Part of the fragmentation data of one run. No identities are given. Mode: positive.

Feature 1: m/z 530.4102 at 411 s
HIGH: 530.404 | MID: 252.143 | LOW: 118.087	133.090	253.144	278.954	473.296	512.392	528.311	528.391

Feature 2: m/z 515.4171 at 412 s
HIGH: 236.149	515.414 | MID: 195.126	237.152	496.398	497.401 | LOW: 221.112	238.149	485.263	506.293

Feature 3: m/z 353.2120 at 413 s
HIGH: 353.209 | LOW: 175.105	179.148	194.101	209.079	233.005	272.172	315.161	331.297	333.253

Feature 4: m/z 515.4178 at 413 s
HIGH: 236.150	515.417 | MID: 107.086	166.084	237.153	320.180	351.909	374.285	496.399	513.393

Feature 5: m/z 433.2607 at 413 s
HIGH: 433.255 | MID: 91.053	107.112	170.057	408.203 | LOW: 128.949	196.072	217.126	385.726	415.258

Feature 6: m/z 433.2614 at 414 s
HIGH: 433.258 | MID: 226.948 | LOW: 161.140	172.119	259.184	394.116	431.216	431.246	431.275	431.403

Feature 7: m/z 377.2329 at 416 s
HIGH: 375.250	377.229 | MID: 233.119 | LOW: 229.105	270.238	305.196	336.655	356.318	357.239	373.233

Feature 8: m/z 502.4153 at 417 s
HIGH: 502.410 | MID: 236.148 | LOW: 54.925	338.157	379.156	493.310	499.820	500.397	500.433	500.847

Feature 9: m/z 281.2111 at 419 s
HIGH: 281.208 | MID: 251.202 | LOW: 125.131	125.149	132.985	133.102	141.122	184.023	205.197	213.074

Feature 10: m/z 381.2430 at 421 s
HIGH: 381.240 | MID: 281.204	322.363	341.209	343.177 | LOW: 105.071	252.069	253.072	263.033	378.931

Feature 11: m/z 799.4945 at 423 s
HIGH: 112.966	191.132	349.177	389.263	655.805	721.414	795.546	796.536	797.472	797.551

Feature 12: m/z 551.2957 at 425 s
HIGH: 533.279	551.289 | MID: 184.071	371.244	534.284	535.279	548.325	548.443	549.323	549.355

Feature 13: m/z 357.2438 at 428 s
HIGH: 357.239 | LOW: 104.966	143.881	210.124	245.153	327.192	334.747	340.356	355.243	355.281

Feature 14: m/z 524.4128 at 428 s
HIGH: 104.104	124.997	184.071 | MID: 105.109	133.086	135.114	144.103	157.063	200.156	513.357

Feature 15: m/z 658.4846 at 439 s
HIGH: 658.476 | MID: 184.072	206.152	247.208	274.083	300.206	357.239	369.197	640.452	656.904

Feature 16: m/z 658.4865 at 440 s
HIGH: 658.478 | MID: 135.084	148.028	206.155	230.163	248.168	329.207	656.413 | LOW: 235.151	300.220

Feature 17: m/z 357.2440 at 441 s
HIGH: 357.240 | MID: 341.305	355.222 | LOW: 127.116	145.099	147.992	183.080	339.232	340.369	347.146

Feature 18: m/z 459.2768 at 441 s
HIGH: 148.996	164.148	204.084	233.008	279.124	330.197	355.224	361.246	373.219	457.275

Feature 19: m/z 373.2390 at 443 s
HIGH: 203.104	244.142	285.146	373.235 | MID: 164.079	245.145	286.147	355.223	357.237	371.218

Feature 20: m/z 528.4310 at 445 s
HIGH: 528.427 | MID: 104.112	196.083	236.148	237.152	414.192	456.758	525.410	526.311	526.433

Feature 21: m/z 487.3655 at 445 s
HIGH: 487.360 | MID: 184.074	221.118	246.213	310.230	365.143	392.321	424.811	454.778	485.289

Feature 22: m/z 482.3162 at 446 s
HIGH: 398.241	482.314 | MID: 188.098	227.235	228.247	237.164	398.750	405.293	464.331	468.284

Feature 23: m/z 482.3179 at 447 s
HIGH: 482.312 | MID: 398.242	398.747 | LOW: 276.156	399.251	399.751	479.301	479.831	480.301	480.349

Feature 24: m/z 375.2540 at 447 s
HIGH: 375.252 | MID: 107.026	357.240	373.232 | LOW: 233.113	241.301	295.230	324.195	331.217	351.207

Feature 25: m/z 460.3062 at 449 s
HIGH: 460.302 | MID: 166.089	224.126	285.148	321.135	323.178	335.261	336.202	352.319	417.183

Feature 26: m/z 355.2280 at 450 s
HIGH: 121.105	136.122	159.115	161.158	174.138	227.136	247.158	258.883	312.246	343.234

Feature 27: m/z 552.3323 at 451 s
HIGH: 552.328 | MID: 185.081	339.157	342.917	381.279	465.345	533.273	535.829	549.343	550.337

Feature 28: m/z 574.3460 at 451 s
HIGH: 574.340 | MID: 194.129	275.165	277.945	289.094	478.291	500.791	556.324	571.853	572.362

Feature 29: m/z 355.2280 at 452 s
HIGH: 355.224 | MID: 119.092	143.084	163.109	171.113	213.182	217.129	295.220	313.288	339.234

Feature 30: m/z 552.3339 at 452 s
HIGH: 552.327 | MID: 533.281	549.329	549.854	550.348 | LOW: 104.105	184.069	200.100	465.350	478.266

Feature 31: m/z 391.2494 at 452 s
HIGH: 391.244 | LOW: 95.087	149.062	171.160	245.137	253.031	274.136	285.249	389.197	389.239

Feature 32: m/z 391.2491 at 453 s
HIGH: 391.246 | MID: 149.018	167.044	267.156	309.155	385.769 | LOW: 154.080	193.115	267.185	371.706

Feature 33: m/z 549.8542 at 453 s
HIGH: 177.111	184.075	246.138	271.150	478.260	480.255	509.271	533.271	546.319	549.856

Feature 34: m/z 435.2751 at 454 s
HIGH: 435.271 | LOW: 109.045	147.117	177.025	247.170	293.199	327.108	330.971	363.207	433.283

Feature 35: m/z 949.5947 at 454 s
HIGH: 949.586 | MID: 163.069	178.092	294.246	332.210	478.687	537.323	905.438	945.613	946.629

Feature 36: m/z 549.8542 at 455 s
HIGH: 254.140	364.204	419.215	478.266	493.279	509.340	517.346	527.820	533.280	534.292

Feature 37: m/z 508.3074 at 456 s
HIGH: 508.301 | LOW: 133.083	210.115	221.139	240.109	243.152	375.206	434.240	505.296	506.321

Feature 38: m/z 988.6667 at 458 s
HIGH: 988.661 | MID: 133.086	158.973	177.112	178.100	211.108	233.196	254.172	255.137	947.919

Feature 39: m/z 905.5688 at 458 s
HIGH: 905.564 | LOW: 341.237	426.084	642.429	749.802	773.458	837.280	883.375	891.433	902.541

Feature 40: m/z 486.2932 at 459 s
HIGH: 486.288 | LOW: 141.054	186.084	199.122	287.147	412.226	475.306	483.284	483.780	484.277

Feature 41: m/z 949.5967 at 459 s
HIGH: 949.585 | LOW: 300.165	573.772	576.387	876.409	898.738	945.626	946.642	947.522	947.619

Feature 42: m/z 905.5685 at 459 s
HIGH: 905.557 | MID: 184.073 | LOW: 125.009	356.907	390.144	479.288	530.270	579.143	848.848	903.566

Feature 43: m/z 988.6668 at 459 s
HIGH: 381.274	988.654 | MID: 133.089	177.108	184.077	233.193	259.085	305.151	382.271	984.580

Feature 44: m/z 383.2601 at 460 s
HIGH: 383.257 | MID: 133.084	241.072	314.183	314.236	381.213 | LOW: 139.005	297.235	307.265	315.193

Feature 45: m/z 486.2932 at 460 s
HIGH: 486.289 | LOW: 177.110	221.140	255.137	412.220	412.727	483.278	483.807	484.294	484.305

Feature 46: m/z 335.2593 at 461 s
HIGH: 335.255 | MID: 189.167	283.204	301.220	333.211	333.237 | LOW: 145.101	147.119	193.935	265.197

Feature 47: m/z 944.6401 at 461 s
HIGH: 944.631 | MID: 133.086	177.108	184.069	233.192	237.126	255.139	296.165	337.250	381.274

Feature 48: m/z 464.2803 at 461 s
HIGH: 464.275 | MID: 105.073	155.096	177.112	215.084	230.112	264.889	366.712	385.359	435.290

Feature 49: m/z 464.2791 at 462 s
HIGH: 464.274 | MID: 287.236	461.284	461.767	462.282 | LOW: 241.051	262.140	347.176	445.708	462.775

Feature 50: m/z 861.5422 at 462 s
HIGH: 184.074	861.534 | MID: 183.881	185.073	237.149	314.081	414.213	419.777	857.528	858.517

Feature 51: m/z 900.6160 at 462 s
HIGH: 133.065	184.073	233.191	335.240 | MID: 105.071	175.069	186.079	374.135	381.288	692.472

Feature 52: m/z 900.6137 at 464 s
HIGH: 900.604 | MID: 125.131	133.062	184.073	256.135	381.272	497.168	896.574	897.560 | LOW: 107.055

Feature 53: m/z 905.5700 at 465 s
HIGH: 905.560 | LOW: 184.072	226.960	442.779	523.276	875.082	900.617	901.606	902.610	903.575

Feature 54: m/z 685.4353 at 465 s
HIGH: 685.426 | MID: 204.041	205.047	683.422	683.562 | LOW: 159.113	276.953	298.918	322.145	369.293

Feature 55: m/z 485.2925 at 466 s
HIGH: 485.288 | LOW: 107.048	133.098	177.109	199.122	263.188	335.260	350.883	483.281	483.770

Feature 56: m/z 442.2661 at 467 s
HIGH: 442.262 | MID: 131.087	133.063	170.078	184.102	220.210	271.132	303.106	306.142	439.755

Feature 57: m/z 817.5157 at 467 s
HIGH: 184.073	814.552	815.512 | MID: 132.096	164.110	428.420	502.269	507.280	796.575	801.597

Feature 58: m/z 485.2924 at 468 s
HIGH: 485.287 | LOW: 98.101	133.090	188.098	308.686	399.158	402.301	426.765	464.948	483.279

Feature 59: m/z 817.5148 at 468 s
HIGH: 817.505 | MID: 184.072	185.076	813.576	815.530 | LOW: 133.061	161.130	443.223	458.325	507.260

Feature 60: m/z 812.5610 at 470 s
HIGH: 133.072	184.075	226.947	274.161	313.283	410.219	418.264	810.542	810.607	812.553

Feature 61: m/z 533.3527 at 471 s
HIGH: 533.347 | MID: 160.101	210.124	283.182	353.202	507.337	530.866	530.980 | LOW: 100.936	530.308

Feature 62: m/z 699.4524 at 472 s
HIGH: 699.445 | MID: 125.000	293.182	567.278	602.292	633.126 | LOW: 184.078	205.040	305.297	681.459

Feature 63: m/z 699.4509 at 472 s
HIGH: 699.445 | MID: 351.251	383.256	696.426	697.442 | LOW: 252.863	369.656	389.260	429.818	461.304

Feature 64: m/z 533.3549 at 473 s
HIGH: 184.076	236.169	255.073	255.140	264.126	437.835	471.274	518.389	531.332	531.373

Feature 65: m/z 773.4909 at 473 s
HIGH: 773.483 | MID: 111.043	173.060	184.073	313.157	398.244	676.185	769.493	770.528	771.476

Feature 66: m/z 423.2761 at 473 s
HIGH: 423.273 | MID: 141.058	288.924	421.291	421.410	421.744 | LOW: 167.037	169.010	381.168	382.189

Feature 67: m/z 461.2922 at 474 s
HIGH: 461.287 | LOW: 135.001	152.061	170.081	351.261	359.268	383.225	398.824	407.014	419.222

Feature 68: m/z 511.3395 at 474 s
HIGH: 511.335 | MID: 226.950	233.111	254.137	466.293	508.294	509.291	509.325	509.570 | LOW: 449.332

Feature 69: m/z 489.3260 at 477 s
HIGH: 489.320 | LOW: 95.089	288.923	351.244	353.266	486.297	486.792	486.948	487.321	487.820

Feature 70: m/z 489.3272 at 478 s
HIGH: 156.085	219.180	243.091	351.247	355.243	360.903	435.186	468.754	486.837	487.344

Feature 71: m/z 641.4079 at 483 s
HIGH: 333.239	641.402 | MID: 128.031	331.229	334.238	354.160	552.239	639.333	639.400	639.463

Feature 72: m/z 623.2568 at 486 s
HIGH: 491.209	623.249 | MID: 333.239	477.227	478.238	492.245	501.223	536.248	562.237	564.225

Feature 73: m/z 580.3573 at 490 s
HIGH: 580.352 | MID: 184.071	369.709	475.326	551.349	562.315	569.854	577.339	577.519	578.370

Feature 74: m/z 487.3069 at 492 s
HIGH: 487.300 | MID: 343.728	485.290	485.438 | LOW: 130.925	141.056	168.132	205.166	313.261	324.170

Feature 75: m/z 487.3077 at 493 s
HIGH: 487.304 | LOW: 141.053	174.031	184.070	197.069	257.107	295.241	313.255	365.722	485.289

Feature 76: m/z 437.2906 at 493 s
HIGH: 437.287 | MID: 371.154 | LOW: 118.962	186.133	303.218	355.221	373.162	384.282	404.245	435.284

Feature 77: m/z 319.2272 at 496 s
HIGH: 319.224 | MID: 317.118 | LOW: 128.119	177.161	179.967	247.170	285.217	300.749	317.251	317.313

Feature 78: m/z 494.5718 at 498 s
HIGH: 186.076	269.101	273.112	284.275	292.141	298.984	361.255	369.256	445.329	492.281

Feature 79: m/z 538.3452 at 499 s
HIGH: 538.340 | MID: 309.279	536.355 | LOW: 232.137	310.280	327.206	527.357	535.342	535.854	536.609

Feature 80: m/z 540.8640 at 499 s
HIGH: 538.338	538.839	540.857 | MID: 184.078	301.218	446.986	479.785	539.340 | LOW: 509.995	519.304

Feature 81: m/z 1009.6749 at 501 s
HIGH: 1009.664 | MID: 162.939	184.067	200.963	270.975	431.871	432.798	472.307	497.359	504.893

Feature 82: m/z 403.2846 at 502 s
HIGH: 193.083	403.280 | MID: 385.265	386.271	401.265 | LOW: 184.076	297.334	387.276	391.107	400.415

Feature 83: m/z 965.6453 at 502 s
HIGH: 965.633 | MID: 310.286	420.290	553.266	818.586	962.610 | LOW: 174.138	309.278	643.807	906.492

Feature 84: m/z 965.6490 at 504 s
HIGH: 965.636 | LOW: 226.945	309.275	310.274	406.050	419.271	459.263	553.258	554.249	929.035

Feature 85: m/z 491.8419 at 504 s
HIGH: 218.106	253.208	309.276	310.282	453.249	473.324 | MID: 133.104	145.010	419.262	484.824

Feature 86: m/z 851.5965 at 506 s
HIGH: 437.380 | MID: 184.112	438.386 | LOW: 129.097	172.078	361.322	439.380	667.614	833.742	848.708

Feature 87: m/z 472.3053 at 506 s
HIGH: 107.134	137.161	139.105	144.141	214.170	258.322	351.360	353.358	393.951	457.918

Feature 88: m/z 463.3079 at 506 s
HIGH: 135.133	141.115	159.145	160.082	172.196	200.164	273.839	329.211	362.858	393.394

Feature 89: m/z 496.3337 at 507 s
HIGH: 494.777 | MID: 494.529 | LOW: 210.218	289.354	432.111	453.481	486.091	493.514	493.948	494.027

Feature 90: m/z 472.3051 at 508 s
HIGH: 117.118	292.221	309.346	345.228	362.265	380.821	432.332	469.394	469.476	470.421

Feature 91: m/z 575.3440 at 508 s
HIGH: 160.943	257.202	309.218	487.861	524.418	564.460	572.623	572.985	573.486	573.523

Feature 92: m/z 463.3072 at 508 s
HIGH: 184.115	261.314	287.217	289.132	289.319	321.779	428.813	431.385	450.400	461.392

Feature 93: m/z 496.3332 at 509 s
HIGH: 494.668 | MID: 227.002	494.410 | LOW: 167.173	313.278	327.820	331.267	387.351	407.282	451.385

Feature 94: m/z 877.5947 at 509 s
HIGH: 877.584 | MID: 184.073	874.612 | LOW: 209.090	473.935	608.875	780.319	846.385	873.621	875.611

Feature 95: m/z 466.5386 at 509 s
HIGH: 466.533 | MID: 242.288	463.305	463.775 | LOW: 235.038	329.131	364.231	378.219	393.248	405.826

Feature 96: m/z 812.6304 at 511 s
HIGH: 184.073	810.617	812.626 | MID: 498.374	499.381	553.391	776.603	794.610	796.549	809.594

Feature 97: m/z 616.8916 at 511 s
HIGH: 301.164	545.812	613.344	615.341	616.890 | MID: 246.110	273.095	298.174	613.405	614.404

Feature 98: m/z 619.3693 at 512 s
HIGH: 619.364 | MID: 616.883 | LOW: 323.235	531.279	545.296	545.800	546.808	608.874	616.253	617.390

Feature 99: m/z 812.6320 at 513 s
HIGH: 184.073	760.612	812.624 | MID: 496.368	498.377	499.373	514.372	777.608	794.608	795.611

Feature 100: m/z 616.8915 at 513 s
HIGH: 309.158	383.193	507.270	532.281	545.301	552.316	608.362	608.872	614.912	615.315

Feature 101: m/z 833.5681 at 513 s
HIGH: 184.072	833.562 | MID: 98.988	383.704	561.373	814.575	816.595	830.606	831.550	831.601

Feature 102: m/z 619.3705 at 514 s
HIGH: 619.363 | MID: 584.394	617.390 | LOW: 188.101	226.949	531.279	531.788	570.332	616.880	617.428

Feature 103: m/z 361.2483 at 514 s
HIGH: 359.255	361.243 | LOW: 104.966	156.138	157.141	182.098	226.948	248.144	330.718	359.170

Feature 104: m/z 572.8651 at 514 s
HIGH: 501.277	572.858 | MID: 203.039	221.112	221.132	271.158	487.258	501.779	569.876	571.344

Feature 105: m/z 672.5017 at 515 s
HIGH: 672.495 | MID: 206.154	359.253 | LOW: 177.126	215.174	314.889	356.685	418.159	454.748	661.337

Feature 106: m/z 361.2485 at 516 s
HIGH: 359.255 | MID: 104.966	115.051	121.103	179.145	193.019	311.241	320.113	327.209	332.167

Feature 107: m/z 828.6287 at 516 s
HIGH: 184.072	828.618 | MID: 236.148	496.361	498.378	514.373	638.473	708.502	777.600	810.594

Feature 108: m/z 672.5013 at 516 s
HIGH: 672.495 | MID: 158.962	206.150	669.531 | LOW: 139.129	231.170	311.181	404.254	453.285	654.486

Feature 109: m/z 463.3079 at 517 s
HIGH: 463.303 | LOW: 107.086	182.997	210.116	242.282	296.258	374.220	452.782	461.227	461.303

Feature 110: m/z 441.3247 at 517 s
HIGH: 141.054	339.290	423.309	424.314 | MID: 129.055	159.063	265.255	340.292	425.314 | LOW: 135.116

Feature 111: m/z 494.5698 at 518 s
HIGH: 494.564 | MID: 221.142	251.103	336.684	341.713	351.249	411.144	412.162	492.302	492.803

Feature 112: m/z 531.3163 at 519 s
HIGH: 531.310 | MID: 177.113	181.082	222.146	345.187	496.324	528.838	529.306	529.343	529.372

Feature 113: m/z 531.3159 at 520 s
HIGH: 531.309 | MID: 177.109	221.131	236.974	417.703	528.819	529.339 | LOW: 376.251	491.199	503.293

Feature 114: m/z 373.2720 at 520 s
HIGH: 373.268 | MID: 371.207 | LOW: 102.956	168.915	169.010	293.186	295.196	370.372	371.170	371.714

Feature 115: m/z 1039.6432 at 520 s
HIGH: 1039.632 | LOW: 216.923	259.117	323.237	328.182	382.208	554.790	710.503	980.379	1035.692

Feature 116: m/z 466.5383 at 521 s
HIGH: 466.533 | LOW: 141.073	142.984	159.017	315.182	381.197	434.264	457.319	463.353	463.782

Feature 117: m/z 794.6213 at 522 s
HIGH: 184.073	498.375	514.373	776.596	777.604	794.610 | MID: 236.143	480.363	515.377	791.452

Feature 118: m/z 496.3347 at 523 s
HIGH: 494.565 | MID: 485.338	493.304 | LOW: 216.838	217.795	254.136	349.155	374.212	482.959	485.825

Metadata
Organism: Cyanobacteria
MS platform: maXis
Preparation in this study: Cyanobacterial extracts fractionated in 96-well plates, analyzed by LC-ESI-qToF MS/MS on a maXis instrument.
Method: LC-ESI-qToF MS/MS, maXis
Project: Cyanobacteria
